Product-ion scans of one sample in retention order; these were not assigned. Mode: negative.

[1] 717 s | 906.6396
mz[96.9596] = 3
mz[905.1025] = 2
mz[906.6505] = 100

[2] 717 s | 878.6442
mz[642.5841] = 1
mz[822.6492] = 9
mz[878.6415] = 100

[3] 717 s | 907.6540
mz[96.9596] = 100
mz[568.2809] = 35
mz[905.8548] = 21
mz[905.9952] = 28

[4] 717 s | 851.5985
mz[96.9597] = 61
mz[539.2926] = 100

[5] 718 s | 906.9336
mz[96.9598] = 100
mz[568.2807] = 47
mz[905.3896] = 58

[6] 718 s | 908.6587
mz[96.9599] = 1
mz[908.6599] = 100

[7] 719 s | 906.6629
mz[96.9599] = 100

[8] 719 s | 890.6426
mz[96.9599] = 1
mz[890.6319] = 100

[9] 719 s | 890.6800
mz[96.9596] = 100

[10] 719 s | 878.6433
mz[642.5849] = 1
mz[822.6489] = 7
mz[878.6395] = 100

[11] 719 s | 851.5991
mz[96.9596] = 56
mz[539.2897] = 100

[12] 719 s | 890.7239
mz[96.9596] = 1
mz[888.5425] = 1
mz[890.7222] = 100

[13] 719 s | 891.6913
mz[96.9596] = 4
mz[890.1892] = 1
mz[891.6899] = 100

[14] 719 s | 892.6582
mz[96.9599] = 2
mz[892.6639] = 100

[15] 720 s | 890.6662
mz[96.9597] = 100

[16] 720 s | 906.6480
mz[96.9595] = 100

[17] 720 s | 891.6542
mz[96.9596] = 100
mz[890.1520] = 23

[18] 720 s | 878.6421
mz[822.6492] = 5
mz[878.6388] = 100

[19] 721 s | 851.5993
mz[96.9592] = 63
mz[539.2923] = 100

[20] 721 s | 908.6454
mz[907.6333] = 55
mz[907.7669] = 5
mz[908.0423] = 1
mz[908.1091] = 1
mz[908.2824] = 1
mz[908.4603] = 1
mz[908.5637] = 1
mz[908.6434] = 100
mz[908.7692] = 5
mz[908.9450] = 2
mz[909.0569] = 1

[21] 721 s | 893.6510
mz[96.9593] = 1
mz[893.6490] = 100

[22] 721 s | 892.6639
mz[96.9596] = 100
mz[891.1083] = 34

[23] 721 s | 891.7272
mz[96.9596] = 100
mz[889.9379] = 25

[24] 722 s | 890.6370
mz[96.9600] = 100
mz[887.7517] = 30
mz[888.4390] = 27
mz[888.5304] = 36
mz[888.5993] = 27
mz[889.0063] = 24

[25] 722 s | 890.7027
mz[96.9598] = 100

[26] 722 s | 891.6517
mz[96.9597] = 100
mz[889.4662] = 20

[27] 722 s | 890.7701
mz[96.9597] = 100

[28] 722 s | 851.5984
mz[539.2918] = 1
mz[851.6062] = 100

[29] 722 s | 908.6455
mz[907.6418] = 98
mz[907.7968] = 2
mz[908.0393] = 1
mz[908.5606] = 1
mz[908.6433] = 100
mz[908.7668] = 2
mz[909.0568] = 1

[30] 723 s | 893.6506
mz[96.9594] = 1
mz[893.6494] = 100
